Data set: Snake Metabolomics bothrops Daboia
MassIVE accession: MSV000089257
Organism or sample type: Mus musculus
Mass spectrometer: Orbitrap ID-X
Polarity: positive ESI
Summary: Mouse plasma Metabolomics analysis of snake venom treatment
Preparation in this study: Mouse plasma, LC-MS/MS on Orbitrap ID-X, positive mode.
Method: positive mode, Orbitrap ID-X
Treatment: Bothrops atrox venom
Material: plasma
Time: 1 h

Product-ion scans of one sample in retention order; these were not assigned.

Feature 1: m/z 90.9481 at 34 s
• 55.935, 17
• 56.989, 2
• 57.935, 8
• 72.937, 100
• 75.946, 2
• 90.948, 72

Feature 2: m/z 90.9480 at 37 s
• 55.935, 21
• 57.935, 3
• 59.930, 2
• 72.937, 100
• 90.948, 95

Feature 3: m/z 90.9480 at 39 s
• 55.935, 18
• 57.935, 4
• 60.907, 2
• 66.095, 2
• 72.937, 100
• 90.948, 92

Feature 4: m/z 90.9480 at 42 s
• 55.935, 21
• 57.037, 2
• 59.931, 3
• 65.039, 3
• 72.937, 100
• 90.948, 90

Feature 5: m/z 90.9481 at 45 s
• 55.935, 14
• 57.935, 3
• 59.930, 2
• 72.937, 100
• 90.948, 87

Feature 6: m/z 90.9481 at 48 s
• 55.895, 2
• 55.935, 19
• 72.937, 100
• 82.062, 2
• 90.948, 95

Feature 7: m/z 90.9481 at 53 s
• 55.935, 16
• 72.937, 100
• 90.948, 90

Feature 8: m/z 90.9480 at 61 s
• 55.935, 16
• 65.039, 3
• 72.937, 100
• 90.948, 84

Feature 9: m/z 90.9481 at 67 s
• 55.935, 19
• 72.937, 100
• 90.948, 91

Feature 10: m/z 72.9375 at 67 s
• 52.164, 3
• 53.939, 6
• 54.947, 6
• 55.054, 10
• 55.592, 3
• 55.935, 59
• 60.756, 3
• 60.967, 3
• 65.462, 2
• 70.942, 13
• 72.937, 100

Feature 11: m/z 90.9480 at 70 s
• 55.935, 15
• 72.937, 100
• 90.948, 72

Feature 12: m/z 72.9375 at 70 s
• 53.939, 7
• 54.947, 4
• 55.054, 7
• 55.935, 56
• 56.468, 3
• 63.642, 3
• 64.347, 3
• 64.801, 3
• 66.900, 3
• 70.942, 12
• 72.937, 100

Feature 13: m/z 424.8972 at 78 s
• 90.977, 100
• 220.935, 60
• 288.922, 39

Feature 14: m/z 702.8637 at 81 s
• 90.977, 65
• 158.964, 51
• 226.952, 100
• 294.939, 8
• 362.926, 35
• 430.914, 16
• 498.901, 2

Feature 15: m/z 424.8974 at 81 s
• 90.977, 100
• 220.935, 58
• 288.922, 36

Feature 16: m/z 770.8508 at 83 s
• 90.977, 36
• 158.964, 45
• 226.952, 100
• 294.939, 6
• 362.926, 39
• 430.914, 30
• 498.901, 4
• 566.889, 3

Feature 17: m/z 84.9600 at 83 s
• 56.965, 100
• 84.960, 28

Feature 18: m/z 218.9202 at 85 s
• 62.982, 3
• 80.948, 2
• 82.945, 100
• 86.993, 2
• 90.977, 20
• 159.051, 12
• 177.061, 8

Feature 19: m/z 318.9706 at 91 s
• 80.948, 100
• 138.907, 14
• 203.016, 2
• 203.053, 64

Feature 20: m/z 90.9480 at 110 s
• 51.029, 5
• 55.935, 18
• 58.078, 5
• 72.937, 100
• 90.948, 63

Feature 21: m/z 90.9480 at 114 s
• 52.001, 6
• 55.935, 18
• 55.936, 5
• 60.984, 5
• 72.021, 5
• 72.937, 100
• 77.901, 5
• 82.051, 5
• 88.950, 5
• 90.948, 65

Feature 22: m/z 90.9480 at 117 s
• 55.935, 19
• 72.937, 100
• 74.981, 4
• 90.948, 94

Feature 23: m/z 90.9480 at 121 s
• 55.935, 18
• 72.937, 100
• 90.948, 71

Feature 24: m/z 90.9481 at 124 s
• 51.989, 4
• 55.935, 14
• 59.968, 4
• 66.098, 5
• 72.937, 100
• 90.948, 73

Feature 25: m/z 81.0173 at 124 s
• 63.007, 15
• 64.014, 6
• 64.986, 4
• 65.994, 100
• 81.017, 49

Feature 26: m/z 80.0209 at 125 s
• 62.010, 9
• 62.014, 28
• 62.990, 5
• 63.018, 4
• 63.022, 10
• 63.998, 100
• 64.997, 71
• 65.001, 89
• 80.021, 34
• 80.025, 96

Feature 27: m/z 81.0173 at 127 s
• 63.007, 15
• 64.014, 6
• 64.986, 4
• 65.994, 100
• 81.017, 51

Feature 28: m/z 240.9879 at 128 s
• 56.965, 4
• 84.960, 100
• 102.970, 13
• 120.981, 3
• 134.979, 3
• 162.974, 21
• 180.984, 33
• 198.995, 3

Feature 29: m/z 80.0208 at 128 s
• 62.010, 11
• 62.014, 28
• 62.990, 4
• 63.018, 5
• 63.022, 13
• 63.998, 100
• 64.997, 72
• 65.001, 91
• 80.021, 33
• 80.025, 95

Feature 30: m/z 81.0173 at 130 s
• 63.007, 15
• 64.014, 7
• 64.986, 4
• 65.994, 100
• 81.017, 51

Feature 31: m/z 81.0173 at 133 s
• 63.007, 14
• 64.014, 7
• 64.986, 5
• 65.994, 100
• 81.017, 50

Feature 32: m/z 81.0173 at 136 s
• 63.007, 15
• 64.014, 6
• 64.986, 5
• 65.994, 100
• 81.017, 53

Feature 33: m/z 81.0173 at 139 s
• 63.007, 16
• 64.014, 6
• 64.986, 4
• 65.994, 100
• 81.017, 51

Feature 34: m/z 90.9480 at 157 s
• 55.935, 17
• 57.085, 5
• 72.937, 100
• 75.900, 5
• 79.110, 4
• 90.948, 92

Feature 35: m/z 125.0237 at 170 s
• 69.034, 14
• 97.040, 100

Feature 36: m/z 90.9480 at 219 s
• 55.935, 12
• 57.935, 7
• 72.937, 100
• 89.054, 6
• 90.948, 91

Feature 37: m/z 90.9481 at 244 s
• 55.935, 18
• 57.935, 7
• 72.937, 100
• 80.108, 5
• 90.948, 63

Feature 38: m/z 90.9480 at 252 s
• 50.925, 5
• 55.935, 11
• 57.935, 6
• 72.937, 100
• 90.948, 68

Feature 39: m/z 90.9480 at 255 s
• 55.935, 15
• 57.935, 7
• 65.039, 8
• 72.937, 100
• 90.948, 92

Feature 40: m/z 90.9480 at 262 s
• 55.935, 14
• 57.935, 12
• 72.937, 100
• 90.948, 77

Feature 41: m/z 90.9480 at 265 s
• 55.935, 13
• 57.935, 10
• 58.943, 6
• 65.895, 5
• 72.937, 100
• 90.948, 82

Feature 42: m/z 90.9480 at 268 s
• 55.935, 18
• 57.935, 8
• 72.937, 100
• 90.948, 77

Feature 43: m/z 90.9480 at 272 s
• 55.286, 6
• 55.935, 16
• 63.352, 6
• 63.529, 5
• 72.937, 100
• 86.684, 5
• 88.354, 6
• 90.948, 82

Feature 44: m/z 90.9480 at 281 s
• 55.935, 11
• 57.935, 13
• 72.937, 100
• 85.884, 5
• 90.948, 70

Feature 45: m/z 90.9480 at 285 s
• 55.935, 13
• 57.935, 10
• 58.943, 7
• 72.937, 100
• 75.946, 6
• 87.013, 5
• 90.948, 76

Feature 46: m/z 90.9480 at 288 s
• 55.935, 18
• 57.935, 6
• 72.937, 100
• 72.990, 5
• 90.948, 69

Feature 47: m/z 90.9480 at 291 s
• 55.935, 10
• 57.935, 8
• 58.061, 5
• 72.937, 100
• 90.948, 84

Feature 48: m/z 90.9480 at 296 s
• 52.763, 6
• 55.412, 5
• 55.935, 18
• 72.937, 100
• 90.948, 75

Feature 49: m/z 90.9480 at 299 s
• 55.935, 11
• 57.935, 5
• 58.943, 6
• 59.930, 5
• 72.937, 100
• 90.948, 76

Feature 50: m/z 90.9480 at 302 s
• 50.902, 5
• 55.935, 14
• 57.935, 6
• 72.937, 100
• 90.948, 66

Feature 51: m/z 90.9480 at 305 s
• 55.935, 19
• 57.935, 8
• 58.064, 5
• 58.943, 8
• 72.937, 100
• 90.948, 77

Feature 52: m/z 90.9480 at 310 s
• 55.935, 18
• 57.935, 8
• 58.943, 8
• 67.948, 5
• 72.937, 100
• 90.948, 96

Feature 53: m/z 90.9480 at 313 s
• 55.934, 17
• 57.935, 14
• 72.937, 100
• 74.087, 6
• 75.873, 6
• 90.948, 84

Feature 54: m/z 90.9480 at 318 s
• 54.001, 5
• 55.935, 11
• 57.935, 13
• 70.075, 5
• 72.937, 100
• 90.948, 83

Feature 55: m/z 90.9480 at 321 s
• 50.967, 5
• 55.935, 21
• 57.935, 8
• 58.943, 7
• 72.937, 100
• 77.938, 5
• 90.948, 78

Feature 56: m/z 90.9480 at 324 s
• 51.943, 5
• 53.076, 5
• 55.935, 21
• 58.943, 6
• 72.937, 100
• 90.948, 71

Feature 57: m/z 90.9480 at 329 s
• 55.935, 17
• 57.001, 5
• 57.935, 9
• 58.895, 7
• 58.943, 10
• 67.908, 6
• 72.078, 6
• 72.937, 95
• 90.948, 100

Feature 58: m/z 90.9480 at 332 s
• 55.935, 16
• 57.935, 9
• 58.912, 6
• 72.937, 100
• 90.948, 74

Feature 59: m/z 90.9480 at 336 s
• 55.935, 12
• 57.935, 9
• 58.943, 5
• 72.937, 100
• 85.868, 6
• 90.948, 88

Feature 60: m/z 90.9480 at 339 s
• 55.935, 21
• 59.960, 5
• 60.938, 7
• 72.937, 100
• 90.948, 83

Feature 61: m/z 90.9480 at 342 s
• 50.942, 5
• 53.993, 5
• 55.935, 17
• 57.935, 8
• 58.943, 7
• 72.937, 100
• 84.058, 6
• 90.948, 93

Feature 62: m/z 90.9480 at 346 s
• 53.981, 4
• 55.894, 4
• 55.935, 14
• 57.935, 7
• 58.943, 5
• 72.937, 100
• 73.106, 5
• 90.948, 73

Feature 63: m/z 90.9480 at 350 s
• 55.935, 15
• 57.935, 6
• 58.943, 6
• 72.937, 100
• 90.948, 73

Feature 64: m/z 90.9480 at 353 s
• 55.935, 11
• 57.935, 6
• 59.931, 6
• 72.937, 100
• 90.948, 76

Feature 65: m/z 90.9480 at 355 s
• 55.935, 16
• 58.943, 7
• 72.937, 100
• 76.895, 5
• 90.948, 80

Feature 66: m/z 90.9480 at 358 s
• 51.991, 6
• 54.945, 5
• 55.935, 10
• 57.935, 7
• 58.943, 9
• 59.921, 5
• 59.930, 5
• 72.937, 100
• 80.040, 6
• 90.948, 84

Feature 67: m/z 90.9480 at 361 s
• 55.935, 14
• 57.935, 6
• 58.943, 8
• 72.937, 100
• 90.948, 72

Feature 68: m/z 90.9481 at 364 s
• 55.935, 12
• 57.935, 12
• 72.937, 100
• 90.948, 77

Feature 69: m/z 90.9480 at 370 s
• 55.935, 10
• 65.039, 6
• 72.937, 100
• 90.948, 58

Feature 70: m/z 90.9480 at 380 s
• 55.935, 10
• 57.935, 15
• 64.887, 6
• 72.937, 100
• 84.042, 6
• 84.987, 5
• 90.948, 85

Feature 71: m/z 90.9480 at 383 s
• 55.935, 10
• 57.935, 12
• 58.943, 6
• 59.931, 6
• 70.081, 5
• 72.937, 100
• 74.998, 4
• 84.864, 5
• 90.948, 70

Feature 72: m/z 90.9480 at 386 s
• 55.935, 12
• 57.935, 7
• 58.943, 7
• 72.937, 100
• 90.948, 74

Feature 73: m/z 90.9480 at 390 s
• 50.696, 6
• 55.935, 15
• 59.215, 5
• 65.734, 6
• 72.937, 100
• 79.533, 5
• 88.524, 6
• 90.948, 69

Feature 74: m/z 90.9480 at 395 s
• 55.935, 12
• 57.935, 7
• 57.967, 5
• 72.937, 100
• 90.948, 100
